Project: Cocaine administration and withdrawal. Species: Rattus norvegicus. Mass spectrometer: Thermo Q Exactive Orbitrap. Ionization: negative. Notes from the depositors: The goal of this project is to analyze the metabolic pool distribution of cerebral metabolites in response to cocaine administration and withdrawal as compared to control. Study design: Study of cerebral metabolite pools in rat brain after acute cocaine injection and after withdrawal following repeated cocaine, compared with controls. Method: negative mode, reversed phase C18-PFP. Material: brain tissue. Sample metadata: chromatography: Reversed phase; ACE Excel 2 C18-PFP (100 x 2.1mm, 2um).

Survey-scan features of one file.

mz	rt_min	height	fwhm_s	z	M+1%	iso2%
942.9	5.70	1.2e4	7	-	-	-
987.9	5.70	1.1e4	6	-	-	-
998.2	5.70	1.1e4	2	-	-	-
996.2	5.70	8.2e3	3	-	-	-
422.5	5.70	8.1e3	3	-	-	-
806.2	5.70	8.0e3	3	-	-	-
245.3	5.70	7.9e3	2	-	-	-
357.4	5.70	7.5e3	5	-	-	-
642.3	5.70	7.3e3	4	-	-	-
975.3	5.70	7.0e3	5	-	-	-
451.6	5.70	5.4e3	3	-	-	-
899.5	5.71	1.2e4	2	-	-	-
699.8	5.71	9.2e3	3	-	-	-
228.5	5.71	7.8e3	12	-	-	-
924.3	5.71	7.6e3	5	-	-	-
920.1	5.71	7.2e3	5	-	-	-
560.6	5.71	3.4e4	5	-	-	-
575.9	5.71	2.0e4	2	-	-	-
667.5	5.71	2.0e4	4	-	-	-
689.7	5.71	1.4e4	11	-	-	-
972.5	5.71	1.3e4	4	-	-	-
539.3	5.71	8.5e3	5	-	-	-
414.4	5.71	7.0e3	3	-	-	-
697.7	5.71	6.6e3	3	-	-	-
397.5	5.71	6.4e3	3	-	-	-
641.6	5.71	6.4e3	2	-	-	-
536.3	5.72	3.1e4	3	-	-	-
584.8	5.72	2.4e4	2	-	-	-
251.3	5.72	1.3e4	3	-	-	-
360.4	5.72	9.1e3	10	-	-	-
803.0	5.72	8.3e3	6	1	62	-
740.5	5.72	6.3e3	8	-	-	-
970.1	5.72	6.1e3	4	-	-	-
842.0	5.72	5.5e3	3	-	-	-
757.7	5.72	5.3e3	4	-	-	-
631.2	5.73	1.8e4	7	-	-	-
710.5	5.73	1.5e4	2	1	48	-
368.7	5.73	1.2e4	3	-	-	-
475.4	5.73	1.1e4	4	-	-	-
617.4	5.73	8.7e3	3	-	-	-
720.7	5.73	8.6e3	6	-	-	-
349.3	5.73	8.4e3	6	-	-	-
700.4	5.73	8.0e3	5	-	-	-
666.5	5.73	6.7e3	7	-	-	-
985.3	5.74	1.5e4	5	-	-	-
789.4	5.74	1.4e4	4	-	-	-
588.4	5.74	1.3e4	2	1	59	-
630.6	5.74	1.3e4	6	-	-	-
400.7	5.74	1.2e4	3	-	-	-
763.1	5.74	1.2e4	5	-	-	-
467.4	5.74	9.2e3	5	-	-	-
799.2	5.74	9.1e3	5	-	-	-
598.0	5.74	9.1e3	3	-	-	-
814.7	5.74	8.8e3	3	-	-	-
806.8	5.74	7.9e3	3	-	-	-
615.4	5.74	7.6e3	4	1	64	-
978.5	5.74	6.9e3	4	-	-	-
578.8	5.74	6.4e3	5	-	-	-
521.6	5.74	6.2e3	3	-	-	-
354.5	5.74	5.8e3	3	-	-	-
674.7	5.74	3.5e4	32	-	-	-
687.6	5.74	1.7e4	2	-	-	-
849.3	5.74	1.5e4	4	-	-	-
774.0	5.74	1.1e4	3	-	-	-
690.8	5.74	1.1e4	10	-	-	-
878.9	5.74	1.1e4	3	-	-	-
704.5	5.74	1.0e4	6	-	-	-
682.8	5.74	1.0e4	6	-	-	-
621.3	5.74	8.3e3	5	-	-	-
579.5	5.74	8.0e3	2	-	-	-
777.4	5.74	7.2e3	6	-	-	-
598.5	5.74	6.4e3	3	-	-	-
505.3	5.74	6.4e3	2	-	-	-
707.8	5.74	6.1e3	6	-	-	-
496.4	5.75	2.5e4	3	1	29	-
395.4	5.75	1.3e4	4	-	-	-
741.9	5.75	1.1e4	4	-	-	-
711.1	5.75	1.1e4	3	-	-	-
839.7	5.75	9.5e3	9	-	-	-
628.6	5.75	7.5e3	11	-	-	-
907.2	5.75	7.4e3	4	1	88	-
675.7	5.76	2.8e4	16	-	-	-
593.4	5.76	2.5e4	3	-	-	-
535.5	5.76	1.3e4	6	-	-	-
954.4	5.76	1.2e4	3	-	-	-
935.9	5.76	1.1e4	5	-	-	-
784.4	5.76	8.7e3	4	-	-	-
466.5	5.76	8.3e3	4	-	-	-
806.0	5.76	8.2e3	4	-	-	-
416.0	5.76	7.6e3	5	-	-	-
741.4	5.76	7.3e3	3	-	-	-
356.4	5.76	6.9e3	7	-	-	-
780.5	5.76	5.8e3	3	-	-	-
663.8	5.76	2.1e4	3	1	46	-
421.3	5.76	1.7e4	4	-	-	-
791.7	5.76	1.6e4	3	-	-	-
314.2	5.76	1.6e4	5	-	-	-
601.7	5.76	1.4e4	5	-	-	-
406.2	5.76	1.4e4	4	-	-	-
984.7	5.76	1.3e4	5	1	78	-
909.5	5.76	1.3e4	2	-	-	-
492.4	5.76	1.2e4	3	-	-	-
927.5	5.76	1.2e4	9	-	-	-
926.5	5.76	1.2e4	7	-	-	-
606.8	5.76	1.1e4	4	-	-	-
973.9	5.76	1.0e4	11	1	72	-
435.2	5.76	1.0e4	3	-	-	-
373.3	5.76	9.8e3	6	-	-	-
549.8	5.76	8.9e3	3	-	-	-
353.7	5.76	7.1e3	3	-	-	-
870.6	5.76	7.0e3	3	-	-	-
523.4	5.76	6.7e3	7	-	-	-
137.0	5.76	6.6e3	5	-	-	-
419.5	5.77	2.8e4	3	1	21	-
403.4	5.77	2.8e4	20	-	-	-
417.6	5.77	2.3e4	4	-	-	-
282.5	5.77	1.8e4	7	-	-	-
685.7	5.77	1.8e4	6	-	-	-
239.2	5.77	1.8e4	3	-	-	-
897.7	5.77	1.4e4	3	-	-	-
405.5	5.77	1.2e4	6	-	-	-
493.5	5.77	1.2e4	7	-	-	-
213.1	5.77	1.2e4	23	-	-	-
871.5	5.77	1.0e4	10	-	-	-
856.8	5.77	8.5e3	3	-	-	-
387.3	5.77	8.4e3	3	-	-	-
773.0	5.77	7.0e3	3	-	-	-
970.8	5.77	6.4e3	9	-	-	-
652.7	5.77	6.3e3	4	-	-	-
841.1	5.77	6.2e3	2	-	-	-
629.5	5.77	6.2e3	3	-	-	-
418.3	5.78	1.8e4	3	-	-	-
686.7	5.78	1.6e4	8	-	-	-
926.9	5.78	1.3e4	3	-	-	-
501.3	5.78	1.3e4	9	-	-	-
988.1	5.78	1.2e4	7	-	-	-
932.7	5.78	1.2e4	3	-	-	-
986.9	5.78	1.2e4	3	-	-	-
519.5	5.78	1.1e4	10	-	-	-
853.4	5.78	1.1e4	6	-	-	-
830.8	5.78	1.0e4	3	-	-	-
643.3	5.78	9.5e3	8	-	-	-
440.9	5.78	7.4e3	6	-	-	-
267.2	5.78	7.1e3	4	-	-	-
312.5	5.78	7.0e3	6	-	-	-
413.1	5.78	6.8e3	4	-	-	-
123.0	5.78	6.7e3	10	-	-	-
610.5	5.78	6.0e3	9	-	-	-
328.5	5.78	5.7e3	6	-	-	-
335.3	5.78	5.5e3	6	-	-	-
865.2	5.78	5.4e3	3	-	-	-
943.4	5.78	2.6e4	5	1	49	-
789.6	5.78	2.0e4	22	-	-	-
820.9	5.78	1.3e4	6	-	-	-
627.5	5.78	1.2e4	6	-	-	-
947.2	5.78	1.0e4	5	-	-	-
978.1	5.78	1.0e4	3	-	-	-
323.4	5.78	1.0e4	4	-	-	-
829.7	5.78	9.8e3	6	-	-	-
770.1	5.78	9.5e3	3	-	-	-
538.9	5.78	8.7e3	2	-	-	-
714.7	5.78	8.0e3	3	-	-	-
946.7	5.78	8.0e3	7	-	-	-
998.8	5.78	7.8e3	3	-	-	-
707.0	5.78	7.0e3	6	-	-	-
437.5	5.78	6.7e3	7	-	-	-
203.1	5.78	6.4e3	6	-	-	-
860.5	5.79	2.6e4	6	-	-	-
897.0	5.79	2.2e4	5	-	-	-
887.2	5.79	1.8e4	6	-	-	-
227.2	5.79	1.4e4	6	-	-	-
918.6	5.79	1.3e4	4	-	-	-
694.0	5.79	1.3e4	4	-	-	-
955.8	5.79	1.1e4	5	-	-	-
189.0	5.79	7.2e3	19	-	-	-
648.0	5.80	2.1e4	4	-	-	-
773.6	5.80	1.7e4	7	-	-	-
955.2	5.80	1.2e4	7	-	-	-
825.1	5.80	9.4e3	5	-	-	-
982.7	5.80	9.0e3	4	-	-	-
935.1	5.80	7.4e3	2	-	-	-
727.5	5.80	7.0e3	5	-	-	-
917.3	5.81	2.1e4	10	-	-	-
912.3	5.81	1.8e4	15	-	-	-
858.7	5.81	1.6e4	5	-	-	-
643.9	5.81	1.6e4	2	-	-	-
792.7	5.81	1.2e4	6	-	-	-
167.0	5.81	9.5e3	4	-	-	-
601.2	5.81	9.0e3	4	-	-	-
952.4	5.81	8.8e3	3	-	-	-
783.6	5.81	8.0e3	2	-	-	-
794.8	5.81	7.8e3	4	-	-	-
730.6	5.81	6.4e3	6	-	-	-
361.4	5.81	6.3e3	3	-	-	-
291.3	5.81	3.2e4	3	1	20	-
382.5	5.81	1.9e4	4	-	-	-
630.3	5.81	1.7e4	2	-	-	-
393.6	5.81	1.6e4	4	-	-	-
957.4	5.81	1.4e4	4	-	-	-
959.8	5.81	1.3e4	8	-	-	-
933.3	5.81	1.0e4	6	-	-	-
443.3	5.81	1.0e4	5	-	-	-
838.6	5.81	1.0e4	6	-	-	-
369.2	5.81	8.9e3	4	-	-	-
379.3	5.81	7.8e3	4	-	-	-
895.1	5.81	6.0e3	4	-	-	-
755.7	5.81	5.6e3	7	-	-	-
382.9	5.82	2.5e4	4	1	19	-
930.3	5.82	2.4e4	15	1	75	-
971.9	5.82	1.9e4	2	-	-	-
556.3	5.82	1.6e4	3	-	-	-
909.0	5.82	1.4e4	3	-	-	-
986.1	5.82	1.2e4	6	-	-	-
989.9	5.82	1.1e4	10	-	-	-
726.6	5.82	1.1e4	12	-	-	-
966.9	5.82	1.0e4	7	-	-	-
250.9	5.82	1.0e4	4	-	-	-
703.7	5.82	9.8e3	4	-	-	-
714.2	5.82	8.3e3	3	-	-	-
569.9	5.82	6.8e3	3	-	-	-
670.8	5.82	6.5e3	3	-	-	-
394.0	5.83	3.4e4	4	-	-	-
891.4	5.83	3.2e4	7	-	-	-
273.2	5.83	1.9e4	3	-	-	-
925.0	5.83	1.3e4	4	-	-	-
820.5	5.83	1.1e4	4	-	-	-
441.4	5.83	1.0e4	6	-	-	-
997.2	5.83	8.4e3	5	-	-	-
845.0	5.83	8.3e3	4	-	-	-
619.5	5.83	7.6e3	5	-	-	-
699.6	5.83	7.5e3	4	-	-	-
639.4	5.83	5.8e3	7	-	-	-
892.0	5.84	1.8e4	9	1	69	-
913.2	5.84	1.8e4	4	-	-	-
826.8	5.84	1.3e4	4	-	-	-
228.9	5.84	1.3e4	7	-	-	-
745.5	5.84	9.9e3	3	-	-	-
341.3	5.84	7.4e3	4	-	-	-
951.0	5.84	6.9e3	3	-	-	-
763.7	5.84	5.7e3	4	-	-	-
881.6	5.84	1.7e4	7	-	-	-
905.8	5.84	1.6e4	6	1	88	-
968.0	5.84	1.5e4	17	-	-	-
111.3	5.84	1.3e4	6	-	-	-
199.1	5.84	1.2e4	27	-	-	-
587.4	5.84	7.8e3	2	-	-	-
623.8	5.84	7.5e3	8	-	-	-
644.5	5.84	6.7e3	3	-	-	-
656.8	5.84	6.2e3	4	-	-	-
880.3	5.84	6.1e3	13	-	-	-
440.4	5.84	5.7e3	3	-	-	-
822.4	5.84	5.4e3	4	-	-	-
788.5	5.85	2.0e4	9	-	-	-
676.7	5.85	1.4e4	17	-	-	-
937.5	5.85	1.3e4	2	-	-	-
401.9	5.85	1.2e4	4	-	-	-
998.1	5.85	1.1e4	4	-	-	-
992.2	5.85	1.0e4	3	1	70	-
985.4	5.85	1.0e4	4	1	73	-
807.4	5.85	8.2e3	4	-	-	-
689.7	5.85	7.9e3	9	-	-	-
618.5	5.85	7.8e3	5	-	-	-
803.7	5.85	7.3e3	1	-	-	-
795.7	5.85	6.0e3	4	-	-	-
372.9	5.85	5.6e3	8	-	-	-
891.2	5.86	3.1e4	14	1	77	-
400.2	5.86	2.0e4	5	-	-	-
968.9	5.86	1.9e4	7	-	-	-
946.2	5.86	1.8e4	10	-	-	-
884.0	5.86	1.4e4	3	-	-	-
936.5	5.86	1.3e4	5	-	-	-
994.0	5.86	1.2e4	2	-	-	-
725.7	5.86	8.6e3	7	-	-	-
626.0	5.86	8.5e3	3	-	-	-
956.3	5.86	8.5e3	8	-	-	-
667.6	5.86	8.5e3	3	-	-	-
609.3	5.86	6.5e3	8	-	-	-
239.2	5.86	6.0e3	7	-	-	-
151.1	5.86	5.8e3	8	-	-	-
808.5	5.87	2.5e4	7	1	61	-
945.4	5.87	1.4e4	4	-	-	-
920.4	5.87	1.4e4	11	-	-	-
979.7	5.87	1.3e4	6	-	-	-
988.9	5.87	1.3e4	5	-	-	-
935.5	5.87	1.0e4	7	-	-	-
844.5	5.87	8.7e3	4	-	-	-
423.2	5.87	8.6e3	4	-	-	-
636.6	5.87	8.1e3	5	-	-	-
716.3	5.87	7.7e3	3	-	-	-
444.3	5.87	7.1e3	2	-	-	-
867.6	5.87	6.9e3	5	-	-	-
894.1	5.87	6.6e3	5	-	-	-
482.4	5.87	6.3e3	3	-	-	-
407.1	5.87	6.1e3	1	-	-	-
411.3	5.87	5.9e3	16	-	-	-
765.6	5.87	5.6e3	4	-	-	-
181.0	5.87	5.4e3	8	-	-	-
631.6	5.87	2.6e4	6	-	-	-
826.0	5.87	1.7e4	13	-	-	-
673.7	5.87	1.6e4	8	-	-	-
967.5	5.87	1.5e4	4	-	-	-
972.9	5.87	1.2e4	13	-	-	-
622.7	5.87	1.2e4	11	-	-	-
994.6	5.87	1.0e4	6	1	97	-
667.2	5.87	9.0e3	5	-	-	-
638.9	5.87	8.0e3	3	-	-	-
909.7	5.87	7.4e3	7	-	-	-
231.2	5.87	5.4e3	11	-	-	-
929.8	5.88	2.1e4	3	-	-	-
958.4	5.88	1.6e4	3	-	-	-
865.1	5.88	1.5e4	2	-	-	-
744.6	5.88	1.5e4	2	-	-	-
949.4	5.88	1.3e4	7	1	58	-
606.1	5.88	1.3e4	2	-	-	-
692.7	5.88	9.6e3	7	-	-	-
169.1	5.88	9.1e3	21	-	-	-
628.6	5.88	7.6e3	2	-	-	-
272.9	5.88	6.1e3	6	-	-	-
654.4	5.88	5.7e3	4	-	-	-
680.4	5.88	5.7e3	3	-	-	-
801.1	5.88	5.5e3	5	-	-	-
158.1	5.88	5.5e3	3	-	-	-
369.6	5.89	2.5e4	3	-	-	-
938.0	5.89	2.1e4	3	1	71	-
924.2	5.89	1.7e4	6	-	-	-
754.8	5.89	1.2e4	3	-	-	-
961.3	5.89	1.1e4	11	-	-	-
663.7	5.89	9.6e3	3	-	-	-
703.4	5.89	9.2e3	5	-	-	-
434.5	5.89	8.5e3	5	-	-	-
389.1	5.89	7.9e3	6	-	-	-
996.4	5.89	7.9e3	3	-	-	-
653.6	5.89	7.3e3	4	-	-	-
713.7	5.89	7.3e3	10	-	-	-
466.4	5.89	7.0e3	4	-	-	-
582.1	5.89	3.2e4	3	1	41	-
596.2	5.89	3.1e4	2	-	-	-
857.5	5.89	2.1e4	12	1	60	-
963.3	5.89	1.4e4	8	-	-	-
927.3	5.89	1.1e4	6	-	-	-
923.0	5.89	1.1e4	4	-	-	-
970.1	5.89	9.7e3	2	-	-	-
462.4	5.89	9.3e3	2	-	-	-
111.1	5.89	7.7e3	3	-	-	-
603.9	5.89	7.0e3	4	-	-	-
399.5	5.89	6.2e3	5	-	-	-
368.4	5.90	2.4e4	4	-	-	-
326.3	5.90	2.1e4	4	-	-	-
747.6	5.90	1.7e4	6	1	71	-
924.5	5.90	1.5e4	4	-	-	-
819.3	5.90	1.0e4	8	-	-	-
995.9	5.90	9.5e3	7	-	-	-
934.2	5.90	5.8e3	5	-	-	-
706.1	5.90	5.6e3	2	-	-	-
409.3	5.91	2.7e4	3	-	-	-
954.6	5.91	2.0e4	4	-	-	-
812.7	5.91	1.8e4	22	1	38	-
382.3	5.91	1.3e4	4	-	-	-
982.7	5.91	1.2e4	3	-	-	-
975.3	5.91	1.1e4	6	-	-	-
800.3	5.91	1.0e4	1	-	-	-
764.9	5.91	9.3e3	2	-	-	-
895.6	5.91	8.7e3	4	-	-	-
727.7	5.91	8.6e3	4	-	-	-
394.2	5.91	7.5e3	6	-	-	-
793.6	5.91	7.1e3	7	-	-	-
625.6	5.91	6.5e3	4	-	-	-
671.5	5.91	6.1e3	9	-	-	-
711.4	5.91	5.8e3	5	-	-	-
770.0	5.91	5.5e3	5	-	-	-
742.6	5.92	3.7e4	15	1	52	-
916.2	5.92	2.4e4	11	-	-	-
926.0	5.92	1.6e4	10	-	-	-
433.4	5.92	1.5e4	12	-	-	-
969.9	5.92	1.4e4	3	1	76	-
773.5	5.92	1.3e4	2	-	-	-
985.8	5.92	1.1e4	5	-	-	-
639.4	5.92	1.0e4	3	-	-	-
872.5	5.92	1.0e4	8	-	-	-
868.4	5.92	9.2e3	10	1	61	-
998.9	5.92	8.6e3	5	-	-	-
375.2	5.92	8.6e3	4	-	-	-
730.4	5.92	7.6e3	2	-	-	-
563.8	5.92	7.4e3	3	-	-	-
724.6	5.92	7.1e3	6	-	-	-
640.6	5.92	7.0e3	7	-	-	-
336.4	5.92	6.9e3	7	-	-	-
264.7	5.92	6.5e3	6	-	-	-
337.4	5.92	2.3e4	3	1	27	-
309.2	5.92	2.1e4	3	-	-	-
883.4	5.92	2.0e4	4	-	-	-
923.7	5.92	1.6e4	7	-	-	-
341.2	5.92	1.3e4	3	-	-	-
879.3	5.92	1.2e4	11	-	-	-
555.7	5.92	1.2e4	4	-	-	-
948.0	5.92	1.1e4	5	-	-	-
371.2	5.92	1.1e4	2	-	-	-
540.4	5.92	1.1e4	2	-	-	-
881.2	5.92	9.5e3	3	-	-	-
694.0	5.92	8.3e3	2	-	-	-
